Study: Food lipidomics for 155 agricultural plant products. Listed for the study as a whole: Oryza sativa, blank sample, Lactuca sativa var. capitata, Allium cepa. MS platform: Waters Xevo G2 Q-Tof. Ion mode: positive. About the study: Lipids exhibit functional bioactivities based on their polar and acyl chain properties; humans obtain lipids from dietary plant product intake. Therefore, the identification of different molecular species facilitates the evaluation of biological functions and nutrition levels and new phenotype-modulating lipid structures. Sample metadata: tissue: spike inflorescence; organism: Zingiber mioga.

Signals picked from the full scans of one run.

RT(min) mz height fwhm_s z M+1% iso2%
4.18 758.3264 2.5e3 11 - - -
4.21 796.5887 4.8e4 9 1 52 15
4.21 716.5194 3.0e4 9 1 42 -
4.25 1542.1394 2.8e4 8 1 81 43
4.25 1568.1594 8.2e3 8 1 91 41
4.28 784.5799 5.4e5 13 1 48 14
4.28 937.6622 3.8e4 11 1 56 -
4.28 746.5663 7.5e3 13 1 53 -
4.28 842.6304 2.7e3 17 1 70 -
4.32 937.6590 6.1e4 21 1 35 -
4.32 397.3810 6.9e3 9 1 29 -
4.32 748.5793 4.9e3 11 - - -
4.32 1069.7172 3.4e3 15 1 73 -
4.32 577.5128 3.4e3 11 - - -
4.32 900.6512 3.2e3 23 - - -
4.32 1053.7190 3.0e3 11 1 89 -
4.35 810.5957 2.8e4 13 1 53 -
4.35 918.6621 5.8e3 15 1 52 21
4.35 715.5070 3.7e3 57 - - -
4.35 688.4899 3.3e3 42 1 57 -
4.35 429.3688 2.8e3 19 - - -
4.39 772.5819 8.2e4 8 1 50 14
4.39 734.5651 1.1e4 10 1 45 -
4.39 1272.8335 6.8e3 8 1 76 -
4.43 962.6730 3.9e4 8 1 62 22
4.43 1100.7816 6.1e3 15 - - -
4.45 798.5981 2.1e4 14 1 54 -
4.45 301.2159 7.2e3 15 1 24 -
4.45 908.5200 5.9e3 6 - - -
4.45 912.6848 3.6e3 13 - - -
4.45 691.5075 3.0e3 55 - - -
4.45 818.6353 2.8e3 14 1 45 -
4.49 760.5784 3.9e5 12 1 47 13
4.49 582.4276 4.7e4 13 1 43 12
4.49 1520.1450 3.2e3 8 - - -
4.52 770.6070 2.1e5 8 1 48 -
4.52 752.5970 6.9e4 8 1 48 -
4.52 1055.7355 6.0e3 12 1 63 -
4.52 415.3549 5.7e3 10 - - -
4.56 632.5198 8.3e4 6 1 44 -
4.56 615.4966 1.0e4 6 - - -
4.56 1071.7298 6.0e3 18 1 58 -
4.59 1071.7385 4.9e3 18 1 70 -
4.63 786.5949 3.1e5 12 1 49 15
4.63 1076.7796 1.0e4 8 1 82 42
4.63 1065.7392 4.1e3 16 1 59 -
4.63 1038.7113 4.0e3 19 - - -
4.63 1274.8454 3.2e3 10 1 89 -
4.66 812.6143 2.2e4 14 1 49 -
4.66 754.6153 1.6e4 8 - - -
4.66 1102.7993 1.5e4 8 1 78 22
4.69 774.6038 2.5e4 8 1 40 93
4.69 1079.7563 1.0e4 15 - - -
4.69 964.6925 8.2e3 12 - - -
4.69 690.5044 6.9e3 114 - - -
4.73 812.6103 2.2e4 17 1 48 -
4.73 1031.7347 1.8e4 8 1 65 -
4.73 1012.6960 5.8e3 33 - - -
4.73 1043.7039 4.8e3 13 - - -
4.73 1030.7116 3.3e3 23 - - -
4.73 766.6147 3.1e3 8 - - -
4.76 1057.7511 1.6e4 17 1 77 -
4.76 800.6163 1.0e4 21 1 51 18
4.76 1020.7013 7.0e3 15 1 75 -
4.76 1069.7227 5.7e3 11 1 80 -
4.76 1063.7312 5.4e3 19 1 63 38
4.76 1036.7027 3.9e3 29 - - -
4.76 273.2200 3.7e3 19 - - -
4.76 1062.7179 3.4e3 15 - - -
4.76 1073.7485 3.3e3 13 1 82 -
4.80 608.5217 1.4e5 9 1 45 -
4.80 816.6517 2.9e4 7 1 43 16
4.80 591.4956 2.3e4 9 - - -
4.80 1047.7337 1.4e4 17 1 71 -
4.80 429.3703 9.2e3 7 1 32 -
4.80 1035.7091 3.5e3 15 - - -
4.84 634.5373 1.6e5 7 1 46 12
4.84 1110.7781 2.3e4 15 1 73 -
4.84 617.5117 1.7e4 7 - - -
4.84 1250.8478 8.8e3 9 1 78 -
4.84 573.4861 7.9e3 11 1 31 -
4.84 1015.7188 6.1e3 17 - - -
4.84 1290.9093 4.0e3 22 - - -
4.84 676.5768 2.8e3 9 - - -
4.87 1078.7958 2.4e4 6 - - -
4.87 599.5019 5.3e3 13 1 57 21
4.87 1276.8629 5.1e3 19 1 75 -
4.87 1101.7563 2.9e3 11 - - -
4.91 1079.7747 1.7e4 11 1 59 23
4.91 778.6273 1.5e4 12 - - -
4.91 1044.7196 7.4e3 21 - - -
4.91 1061.7492 5.9e3 12 1 85 -
4.94 1045.7208 1.6e4 12 1 55 -
4.94 1104.8163 5.3e3 10 1 78 -
4.98 1033.7538 5.3e4 8 1 62 22
4.98 799.6460 3.8e4 8 - - -
4.98 788.6119 2.8e4 15 1 49 22
4.98 780.6329 1.9e4 8 1 55 -
4.98 996.7011 1.7e4 15 1 62 -
4.98 1014.7195 1.5e4 19 - - -
4.98 673.5734 1.4e4 9 1 52 -
5.01 1039.7406 2.3e4 11 - - -
5.01 1022.7168 2.0e4 17 1 63 -
5.01 1037.7291 1.3e4 9 1 87 -
5.01 1002.6911 6.6e3 11 1 58 -
5.01 1041.7378 5.7e3 19 - - -
5.01 992.7105 5.0e3 13 1 80 -
5.01 966.6905 3.9e3 13 1 58 -
5.05 663.4507 3.6e4 7 1 43 -
5.05 830.6662 1.8e4 9 - - -
5.05 708.6111 6.7e3 9 - - -
5.05 1075.7709 6.3e3 15 - - -
5.05 1093.7776 5.8e3 26 1 81 -
5.09 610.5383 2.5e5 9 1 42 10
5.09 575.5020 2.6e4 11 1 39 12
5.09 313.2732 2.5e4 9 - - -
5.09 1252.8667 1.7e4 15 1 74 -
5.09 337.2719 1.6e4 13 - - -
5.09 593.5123 1.1e4 9 - - -
5.09 1077.7514 1.0e4 9 - - -
5.09 1112.7952 8.2e3 15 1 65 -
5.09 714.5040 3.6e3 75 - - -
5.09 615.4932 3.1e3 13 - - -
5.12 802.6371 3.8e3 11 - - -
5.16 636.5538 8.1e4 8 1 41 11
5.16 814.6293 1.6e4 15 1 49 12
5.16 619.5294 5.7e3 8 - - -
5.16 601.5164 5.7e3 15 - - -
5.16 1080.8115 3.2e3 13 1 66 -
5.16 1278.8829 2.8e3 21 1 94 -
5.19 812.6582 5.7e3 6 - - -
5.19 654.6037 4.0e3 13 - - -
5.19 805.6513 3.1e3 8 - - -
5.22 1015.7434 5.4e4 11 1 69 -
5.22 998.7183 5.2e4 15 1 63 28
5.22 893.5414 2.6e4 7 1 74 35
5.22 968.7102 1.4e4 9 1 74 22
5.22 978.6942 1.4e4 13 1 77 -
5.22 872.5727 7.0e3 7 - - -
5.22 1047.7679 4.7e3 14 - - -
5.26 844.6840 1.6e5 8 1 56 18
5.26 1013.7288 2.9e4 11 1 65 -
5.26 682.6330 1.8e4 7 1 46 -
5.26 675.5882 1.4e4 7 1 47 -
5.26 1059.7708 1.2e4 15 - - -
5.26 1024.7284 5.2e3 11 - - -
5.30 1039.7453 2.8e4 10 1 76 42
5.30 1004.7095 1.4e4 12 1 63 31
5.30 1085.7895 1.1e4 11 1 63 -
5.33 1169.8304 1.3e4 19 1 81 44
5.33 693.6033 4.4e3 6 1 30 -
5.33 1121.8049 3.3e3 10 1 67 26
5.33 638.4934 2.9e3 13 1 38 -
5.35 710.6296 8.3e3 8 - - -
5.37 1114.8133 7.4e3 14 1 58 23
5.39 612.5552 6.1e4 6 1 46 -
5.39 577.5187 8.0e3 12 1 40 -
5.39 313.2733 6.8e3 6 - - -
5.39 1254.8844 6.5e3 14 1 69 31
5.39 339.2878 5.6e3 7 - - -
5.42 808.6648 1.7e4 6 - - -
5.46 826.6740 6.6e4 10 1 53 21
5.46 1280.8983 2.7e3 15 1 79 -
5.49 1015.7447 8.6e4 10 1 68 28
5.49 980.7083 5.1e4 14 1 65 26
5.49 840.6648 5.1e3 10 1 58 20
5.49 1002.7466 4.2e3 9 - - -
5.49 1056.7724 3.5e3 12 1 96 -
5.53 1061.7861 3.4e4 10 1 66 23
5.53 638.5706 3.1e4 10 1 47 -
5.53 858.6991 2.5e4 7 - - -
5.57 1006.7258 3.5e3 24 1 68 -
5.60 1042.7593 5.1e3 14 1 96 -
5.60 948.7216 4.3e3 12 - - -
5.60 1090.8165 4.1e3 21 1 72 -
5.60 664.5854 3.0e3 15 - - -
5.60 1087.7990 2.7e3 15 1 86 -
5.63 828.6652 3.5e3 5 - - -
5.65 854.6824 4.8e4 7 1 53 17
5.65 1044.7675 8.2e3 16 1 65 -
5.65 1075.8016 7.1e3 10 1 72 30
5.65 1026.7545 2.8e3 14 1 81 -
5.69 770.6107 6.0e4 12 1 54 13
5.69 682.6323 3.7e4 8 1 46 10
5.69 752.6008 3.6e4 12 1 48 13
5.69 1070.8190 1.5e4 10 1 61 31
5.69 840.6887 1.0e4 8 - - -
5.69 817.6667 4.7e3 10 - - -
5.69 608.5593 4.2e3 12 - - -
5.69 653.6241 4.1e3 8 - - -
5.72 978.7462 4.0e3 10 1 29 -
5.76 872.7165 4.8e4 8 1 55 15
5.76 710.6641 3.8e3 8 - - -
5.76 966.7417 2.6e3 12 - - -
5.79 842.6772 2.2e4 10 - - -
5.79 898.7329 5.3e3 5 1 56 -
5.79 1048.7697 4.3e3 13 - - -
5.79 844.6882 4.2e3 14 - - -
5.82 830.6840 1.1e4 10 1 64 16
5.82 982.7273 5.1e3 19 - - -
